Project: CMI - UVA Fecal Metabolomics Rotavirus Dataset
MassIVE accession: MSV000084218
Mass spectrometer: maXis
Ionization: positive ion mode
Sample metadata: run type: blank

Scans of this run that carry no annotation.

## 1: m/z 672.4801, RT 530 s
abundant [> 33 %]: m/z 108.0852, 175.1307, 186.1217, 233.1748, 369.3489
less abundant [8–33 %]: m/z 81.0319, 87.0425, 97.0628, 161.1375, 166.1288, 175.1537, 306.9830, 337.0908, 357.0789, 370.3561, 389.2495, 390.2559, 563.3830

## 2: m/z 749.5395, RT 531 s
abundant [> 33 %]: m/z 99.0803, 108.0842, 115.0736, 117.0922, 118.0935, 166.1286
less abundant [8–33 %]: m/z 81.0290, 137.1105, 175.1364, 195.1503, 195.8051, 215.1427, 233.1782, 235.1659, 244.1609, 389.2545, 407.2942, 621.4174

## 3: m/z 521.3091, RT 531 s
abundant [> 33 %]: m/z 521.3048
less abundant [8–33 %]: m/z 265.2555
low abundance [≤ 8 %]: m/z 87.0803, 101.0568, 117.0566, 137.1187, 147.0645, 155.0317, 177.1694, 182.9458, 299.0640, 332.9663, 337.1077, 352.9928, 389.2550, 406.0552, 476.4052, 519.2460

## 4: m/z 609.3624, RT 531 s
abundant [> 33 %]: m/z 609.3613
low abundance [≤ 8 %]: m/z 109.0636, 114.9786, 119.0849, 121.1003, 157.0861, 162.9062, 181.8862, 201.0653, 246.0678, 262.1252, 283.0373, 295.1486, 307.3080, 326.3038, 371.1397, 606.5993, 607.5756

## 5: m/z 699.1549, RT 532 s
abundant [> 33 %]: m/z 697.4135
less abundant [8–33 %]: m/z 81.0310, 99.0818, 108.0839, 117.0882, 157.1219, 186.1243, 215.1554, 233.1734, 380.2491, 389.2513, 409.2688, 429.2895, 438.2899, 467.3093, 467.8057, 496.3347, 545.3705

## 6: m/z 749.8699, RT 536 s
abundant [> 33 %]: m/z 81.0308, 87.0432, 101.0958, 108.0848, 115.0736, 117.0913, 166.1270, 175.1338
less abundant [8–33 %]: m/z 99.0787, 118.0962, 137.1031, 157.1221, 195.1475, 233.1725, 389.2564, 447.2885, 563.3777, 679.4594

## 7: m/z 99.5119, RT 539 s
abundant [> 33 %]: m/z 88.0035, 97.0100
less abundant [8–33 %]: m/z 78.9967, 83.9965, 98.0076
low abundance [≤ 8 %]: m/z 82.0637, 89.0048, 95.0144

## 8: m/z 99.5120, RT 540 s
abundant [> 33 %]: m/z 88.0035, 97.0094
less abundant [8–33 %]: m/z 78.9979, 88.9986, 98.0044
low abundance [≤ 8 %]: m/z 90.0021, 91.9212

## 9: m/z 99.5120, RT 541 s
abundant [> 33 %]: m/z 88.0037, 97.0098
less abundant [8–33 %]: m/z 78.9987, 89.0027, 98.0066
low abundance [≤ 8 %]: m/z 79.9960, 93.0036

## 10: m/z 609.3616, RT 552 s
abundant [> 33 %]: m/z 609.3602
less abundant [8–33 %]: m/z 199.0595
low abundance [≤ 8 %]: m/z 95.0476, 121.0658, 124.0461, 125.1319, 139.0688, 175.1528, 205.1949, 264.0908, 295.1544, 300.9662, 310.3222, 327.1593, 423.1984, 537.1564, 551.3153, 563.3654

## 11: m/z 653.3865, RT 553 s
abundant [> 33 %]: m/z 337.1066, 653.3863
less abundant [8–33 %]: m/z 338.1062, 636.5997
low abundance [≤ 8 %]: m/z 97.0652, 111.1170, 137.0564, 165.0766, 165.1617, 170.0595, 170.0970, 183.0636, 280.2630, 411.3728, 419.2007, 420.2434, 651.4720, 651.6762

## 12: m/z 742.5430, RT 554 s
abundant [> 33 %]: m/z 108.0865, 117.0906, 175.1339
less abundant [8–33 %]: m/z 87.0438, 99.0793, 101.0958, 115.0755, 166.1273, 233.1697
low abundance [≤ 8 %]: m/z 81.0686, 87.0795, 97.0636, 137.1060, 157.1222, 159.1388, 176.1406, 234.1773, 251.1795

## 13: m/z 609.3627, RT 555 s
abundant [> 33 %]: m/z 609.3622
low abundance [≤ 8 %]: m/z 115.0756, 121.0629, 121.0990, 145.1055, 164.0701, 171.1005, 230.0729, 237.1197, 243.0780, 247.2524, 251.0554, 261.1231, 271.1190, 423.2142, 522.4165, 523.1531, 606.5257

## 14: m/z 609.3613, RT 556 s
abundant [> 33 %]: m/z 609.3587
less abundant [8–33 %]: m/z 607.4702
low abundance [≤ 8 %]: m/z 107.0837, 138.0927, 162.9071, 170.0535, 190.8970, 198.0006, 201.0074, 216.0581, 227.1211, 264.2759, 272.1209, 306.1769, 327.1521, 478.9741, 565.0513, 606.4302

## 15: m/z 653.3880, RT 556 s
abundant [> 33 %]: m/z 337.1058, 653.3905
less abundant [8–33 %]: m/z 338.1126, 636.6012
low abundance [≤ 8 %]: m/z 123.0506, 123.0786, 129.0898, 150.0651, 212.0974, 228.1062, 262.2513, 280.2640, 295.1525, 321.2469, 337.1546, 521.2491, 619.5819, 650.5593

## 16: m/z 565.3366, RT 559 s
abundant [> 33 %]: m/z 565.3367
less abundant [8–33 %]: m/z 282.2803, 310.3133
low abundance [≤ 8 %]: m/z 81.0685, 115.0761, 160.9921, 171.1106, 227.0951, 246.2432, 264.2698, 281.2992, 283.2949, 299.3091, 327.3378, 361.2340, 453.2129, 493.2431, 563.3802

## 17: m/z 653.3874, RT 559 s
abundant [> 33 %]: m/z 337.1071, 653.3877
low abundance [≤ 8 %]: m/z 133.0860, 137.0945, 149.1252, 178.9804, 184.0730, 211.0791, 243.0769, 259.2142, 263.2360, 338.0443, 338.0994, 371.2249, 636.5759, 637.5861, 650.5520, 651.4023

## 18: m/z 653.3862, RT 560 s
abundant [> 33 %]: m/z 337.1063, 653.3868
less abundant [8–33 %]: m/z 338.1098
low abundance [≤ 8 %]: m/z 155.0659, 178.0970, 209.1388, 239.0918, 311.1581, 650.5428, 651.2932

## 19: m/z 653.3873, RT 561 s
abundant [> 33 %]: m/z 337.1059, 653.3890
less abundant [8–33 %]: m/z 338.1058
low abundance [≤ 8 %]: m/z 133.1038, 179.0641, 225.0515, 273.8768, 307.2763, 313.1718, 345.2405, 636.6025, 637.6043, 650.5317, 651.6682

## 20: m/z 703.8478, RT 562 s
abundant [> 33 %]: m/z 87.0427, 99.0814, 108.0847, 117.0901, 175.1332, 233.1768, 365.1396
less abundant [8–33 %]: m/z 101.0940, 115.0779, 137.1065, 157.1218, 283.2667, 291.2234, 483.3580, 506.3444, 621.4186, 680.5161, 682.6195

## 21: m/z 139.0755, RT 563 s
abundant [> 33 %]: m/z 139.0763
less abundant [8–33 %]: m/z 79.0204, 85.0292, 121.0877, 123.1156
low abundance [≤ 8 %]: m/z 77.0387, 78.9348, 115.9641, 120.0795, 126.9707, 135.9701

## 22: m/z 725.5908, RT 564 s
abundant [> 33 %]: m/z 725.5922
less abundant [8–33 %]: m/z 117.0909, 380.2571, 664.4570
low abundance [≤ 8 %]: m/z 80.0600, 118.0931, 175.1264, 310.2874, 325.2265, 409.2748, 411.3550, 413.3816, 495.2722, 496.8185, 505.3313, 555.3719, 663.4648, 685.4386

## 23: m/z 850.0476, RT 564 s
abundant [> 33 %]: m/z 807.9993
less abundant [8–33 %]: m/z 245.9377, 285.0086, 371.1099, 675.9896, 808.9935, 850.0583
low abundance [≤ 8 %]: m/z 117.0894, 164.9574, 225.9317, 227.9332, 246.9205, 297.0874, 319.9374, 355.0702, 445.1118, 543.9482, 563.9593

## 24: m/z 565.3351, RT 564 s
abundant [> 33 %]: m/z 565.3386
less abundant [8–33 %]: m/z 281.2981, 282.2769, 310.3088
low abundance [≤ 8 %]: m/z 85.0634, 123.0455, 131.9628, 187.0752, 199.0892, 227.0872, 252.2665, 271.1466, 280.7108, 299.3098, 309.3327, 309.7703, 327.3376, 562.4785

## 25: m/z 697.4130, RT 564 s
abundant [> 33 %]: m/z 697.4124
less abundant [8–33 %]: m/z 99.0812, 186.1279, 389.2494, 409.2678, 438.2859, 680.6152
low abundance [≤ 8 %]: m/z 115.0716, 215.1489, 257.1346, 263.2550, 313.1918, 447.3197, 467.3121, 563.3768, 597.3091, 644.5980, 662.6266

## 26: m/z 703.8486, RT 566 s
abundant [> 33 %]: m/z 108.0860, 115.0752, 117.0910, 175.1336
less abundant [8–33 %]: m/z 87.0427, 99.0806, 137.1085, 157.1216, 233.1764, 291.2156, 365.1314
low abundance [≤ 8 %]: m/z 97.0628, 118.0923, 195.1431, 224.1719, 231.1560, 299.0634, 682.6296

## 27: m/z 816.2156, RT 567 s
abundant [> 33 %]: m/z 239.0958, 299.0640, 355.0710
less abundant [8–33 %]: m/z 149.0461, 167.0582, 175.1340, 225.0424, 264.2669, 265.2726, 266.9995, 281.0476, 285.0202, 300.0601, 344.9740, 356.0777, 359.0298, 415.0346, 813.6400

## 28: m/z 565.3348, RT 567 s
abundant [> 33 %]: m/z 565.3369
less abundant [8–33 %]: m/z 282.2799, 310.3141
low abundance [≤ 8 %]: m/z 88.0901, 123.0798, 170.0565, 192.0215, 193.0305, 214.0801, 281.2968, 283.2868, 299.3041, 307.0857, 309.3344, 311.3128, 327.3355, 332.1396, 337.1208

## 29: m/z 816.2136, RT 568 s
abundant [> 33 %]: m/z 264.2697, 299.0616, 355.0744, 794.6828
less abundant [8–33 %]: m/z 149.0439, 167.0594, 221.0835, 226.0418, 239.0979, 265.2749, 281.0548, 285.0086, 300.0688, 356.0712, 357.0725, 359.0415, 632.6295, 813.6511

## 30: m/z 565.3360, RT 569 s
abundant [> 33 %]: m/z 565.3363
less abundant [8–33 %]: m/z 282.2789, 310.3153, 327.3402, 550.5546
low abundance [≤ 8 %]: m/z 85.1006, 178.9933, 209.0794, 227.0917, 264.0175, 276.8474, 279.1310, 280.2671, 283.2897, 298.2883, 299.3081, 309.3228, 508.5138

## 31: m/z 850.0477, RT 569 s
abundant [> 33 %]: m/z 808.0022
less abundant [8–33 %]: m/z 228.9127, 245.9341, 300.0666, 675.9726, 809.0016
low abundance [≤ 8 %]: m/z 117.0863, 186.9640, 212.9191, 227.9234, 244.9213, 266.9986, 283.2735, 319.9382, 371.1048, 462.0141, 583.9791, 642.4335

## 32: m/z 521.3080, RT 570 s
abundant [> 33 %]: m/z 521.3102
less abundant [8–33 %]: m/z 281.0498, 299.0656
low abundance [≤ 8 %]: m/z 89.0552, 122.9760, 124.9871, 147.0665, 167.0618, 190.9966, 194.9905, 223.0641, 225.0421, 239.0942, 266.9971, 287.1088, 300.0583, 519.2675, 519.3544

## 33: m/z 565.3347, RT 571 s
abundant [> 33 %]: m/z 565.3355
less abundant [8–33 %]: m/z 282.2805, 310.3123
low abundance [≤ 8 %]: m/z 153.1290, 189.0173, 266.2856, 269.0671, 271.1465, 283.2811, 300.3143, 309.3329, 327.3272, 397.1866, 548.5239, 550.5525, 550.5856, 562.3876, 563.5676

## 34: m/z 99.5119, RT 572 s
abundant [> 33 %]: m/z 78.9985, 97.0086
less abundant [8–33 %]: m/z 88.0030, 89.0034
low abundance [≤ 8 %]: m/z 76.9343, 84.9464, 84.9949, 96.9514, 98.0086

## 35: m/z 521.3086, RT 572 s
abundant [> 33 %]: m/z 521.3105
less abundant [8–33 %]: m/z 223.0705, 225.0431, 226.0438, 227.0466, 281.0480, 299.0583, 519.3531
low abundance [≤ 8 %]: m/z 123.0420, 123.1136, 126.0650, 153.0887, 166.0854, 184.0683, 208.0385, 265.0164, 268.2995, 396.7067

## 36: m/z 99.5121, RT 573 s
abundant [> 33 %]: m/z 88.0051, 97.0086
less abundant [8–33 %]: m/z 78.9983, 83.9981, 98.0054
low abundance [≤ 8 %]: m/z 96.9819, 97.9528

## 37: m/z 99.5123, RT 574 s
abundant [> 33 %]: m/z 88.0046, 97.0087
less abundant [8–33 %]: m/z 79.9915, 89.0027, 98.0063
low abundance [≤ 8 %]: m/z 83.9955, 87.9443, 88.0585, 97.1294

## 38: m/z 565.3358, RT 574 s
abundant [> 33 %]: m/z 565.3336
less abundant [8–33 %]: m/z 281.2956, 282.2837, 284.2947, 302.3070, 550.5538
low abundance [≤ 8 %]: m/z 95.0845, 131.0717, 151.0105, 185.0136, 244.1756, 256.2751, 266.2787, 283.2907, 300.2981, 310.3072, 311.3241, 327.3332

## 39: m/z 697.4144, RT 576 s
abundant [> 33 %]: m/z 697.4167
less abundant [8–33 %]: m/z 115.0763, 117.0916
low abundance [≤ 8 %]: m/z 87.0156, 87.0440, 107.0488, 108.0868, 111.1119, 123.0812, 158.9643, 193.0154, 235.9067, 283.2633, 337.1035, 425.1736, 447.2112, 538.4938, 693.4783

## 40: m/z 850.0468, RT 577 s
abundant [> 33 %]: m/z 808.0001
less abundant [8–33 %]: m/z 264.2726, 282.2819, 666.6339, 675.9760, 684.6522, 808.9933
low abundance [≤ 8 %]: m/z 149.9440, 175.1404, 212.9119, 227.9238, 245.9382, 246.9193, 319.9334, 563.9745, 695.9983, 737.5004, 850.0447

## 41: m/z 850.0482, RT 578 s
abundant [> 33 %]: m/z 684.6547, 808.0028
less abundant [8–33 %]: m/z 175.9876, 212.9149, 245.9368, 248.9162, 264.2704, 282.2779, 648.6292, 666.6465, 667.6415, 675.9769, 685.6440, 686.6461, 808.9939
low abundance [≤ 8 %]: m/z 185.9546, 252.2745, 300.2914

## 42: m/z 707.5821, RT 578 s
abundant [> 33 %]: m/z 87.0436, 108.0859, 115.0750, 117.0909, 175.1346, 707.5808
less abundant [8–33 %]: m/z 81.0306, 99.0798, 118.0943, 137.1062, 157.1213, 166.1281, 195.1479, 195.8036, 206.1409, 215.1471, 233.1768, 365.1406

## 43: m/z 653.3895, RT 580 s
abundant [> 33 %]: m/z 653.3859
less abundant [8–33 %]: m/z 337.1059
low abundance [≤ 8 %]: m/z 90.0587, 115.1151, 118.0901, 125.0926, 154.9977, 156.0340, 157.0205, 179.0338, 199.0508, 213.1861, 214.0885, 265.2542, 290.8867, 338.1070, 402.2000, 529.5016

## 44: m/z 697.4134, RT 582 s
abundant [> 33 %]: m/z 697.4135
low abundance [≤ 8 %]: m/z 99.0802, 117.0919, 132.1003, 137.1026, 163.0799, 173.0927, 203.0153, 221.1122, 227.0231, 249.2012, 257.1388, 309.2802, 359.1732, 361.2294, 694.4612, 695.5713, 695.7336

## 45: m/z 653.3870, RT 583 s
abundant [> 33 %]: m/z 653.3876
less abundant [8–33 %]: m/z 337.1070
low abundance [≤ 8 %]: m/z 90.0195, 90.0543, 99.0795, 117.0939, 138.9098, 185.0754, 200.0283, 271.1520, 287.1589, 293.1783, 301.1576, 316.1420, 334.1289, 339.2009, 385.1840, 507.0302

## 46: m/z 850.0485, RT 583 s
abundant [> 33 %]: m/z 808.0001
less abundant [8–33 %]: m/z 227.9256, 282.2831, 543.9619, 563.9633, 666.6390, 675.9830, 684.6653, 685.6564, 808.9989
low abundance [≤ 8 %]: m/z 108.0844, 250.9159, 265.2732, 320.9151, 655.9669, 679.4656, 810.0071, 850.0543

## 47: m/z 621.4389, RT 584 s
abundant [> 33 %]: m/z 185.0151, 339.1826, 357.1899
less abundant [8–33 %]: m/z 140.9854, 143.0007, 167.0119, 174.9906, 197.0774, 199.0251, 212.9150, 245.9396, 265.2577, 289.9415, 337.1640, 341.1828, 359.1900, 360.1911, 540.0119

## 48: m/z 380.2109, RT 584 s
abundant [> 33 %]: m/z 142.9985, 189.0088, 337.1652, 339.1880, 357.1970
less abundant [8–33 %]: m/z 130.9997, 153.9913, 159.0109, 170.9963, 179.0090, 187.0039, 191.0042, 199.0297, 203.0226, 207.0727, 213.0813, 259.0887, 378.2708

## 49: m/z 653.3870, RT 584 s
abundant [> 33 %]: m/z 653.3863
less abundant [8–33 %]: m/z 337.1040, 339.1766
low abundance [≤ 8 %]: m/z 96.0896, 140.0802, 183.0618, 185.0129, 216.0785, 263.1264, 265.2603, 278.2464, 338.1274, 340.1824, 357.1904, 358.1985, 365.2104, 411.2012, 650.5342

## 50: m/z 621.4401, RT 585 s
abundant [> 33 %]: m/z 189.0058, 339.1859, 357.1978
less abundant [8–33 %]: m/z 140.9965, 167.0364, 185.0097, 197.0115, 199.0253, 201.0226, 203.0215, 213.0144, 213.0451, 227.9285, 229.9219, 283.2570, 340.1848, 341.1728, 359.1884

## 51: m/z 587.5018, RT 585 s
abundant [> 33 %]: m/z 587.5038
less abundant [8–33 %]: m/z 155.1095, 233.1913
low abundance [≤ 8 %]: m/z 97.0622, 113.0609, 133.0833, 133.1023, 138.0620, 167.0500, 187.1151, 209.0086, 230.1483, 237.0577, 249.0555, 249.1525, 265.0707, 362.1914, 420.0889

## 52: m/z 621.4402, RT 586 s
abundant [> 33 %]: m/z 339.1868, 341.1812, 357.1947
less abundant [8–33 %]: m/z 154.9630, 156.9798, 170.9983, 174.9896, 185.0109, 189.0061, 190.0091, 198.9982, 199.0313, 203.0212, 340.1843, 358.1987, 359.1905, 475.9999, 540.0065

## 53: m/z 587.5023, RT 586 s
abundant [> 33 %]: m/z 587.4995
less abundant [8–33 %]: m/z 89.0597, 97.1012, 123.0860, 174.0721, 250.0607, 250.9782, 271.1205, 495.1991
low abundance [≤ 8 %]: m/z 79.0533, 109.1178, 125.9577, 145.9284, 177.1328, 253.2487, 331.0847, 475.3129, 585.6147

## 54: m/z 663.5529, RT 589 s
abundant [> 33 %]: m/z 663.5565
less abundant [8–33 %]: m/z 137.1061, 284.2747, 339.1846
low abundance [≤ 8 %]: m/z 116.9256, 122.1087, 148.0851, 149.0472, 183.9823, 185.0138, 227.0324, 254.1306, 265.0982, 283.2677, 363.1763, 442.0934, 520.9503, 642.6349

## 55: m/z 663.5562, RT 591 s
abundant [> 33 %]: m/z 663.5507
less abundant [8–33 %]: m/z 383.1381, 607.3956
low abundance [≤ 8 %]: m/z 135.0438, 183.1041, 187.0387, 209.0193, 239.0936, 280.2564, 289.1043, 327.0727, 339.1690, 357.1998, 439.2007, 462.5270, 495.2629, 623.4753, 625.5528

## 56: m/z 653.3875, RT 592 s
abundant [> 33 %]: m/z 337.1044, 653.3890
less abundant [8–33 %]: m/z 338.1093
low abundance [≤ 8 %]: m/z 83.0859, 99.0452, 121.1032, 123.0425, 125.1313, 183.0351, 183.0620, 227.0858, 234.2016, 266.0737, 310.2678, 337.1657, 339.1826, 650.4713, 651.4482

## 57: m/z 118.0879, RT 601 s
abundant [> 33 %]: m/z 118.0880
less abundant [8–33 %]: m/z 76.9334
low abundance [≤ 8 %]: m/z 99.9685, 114.9591, 115.9649
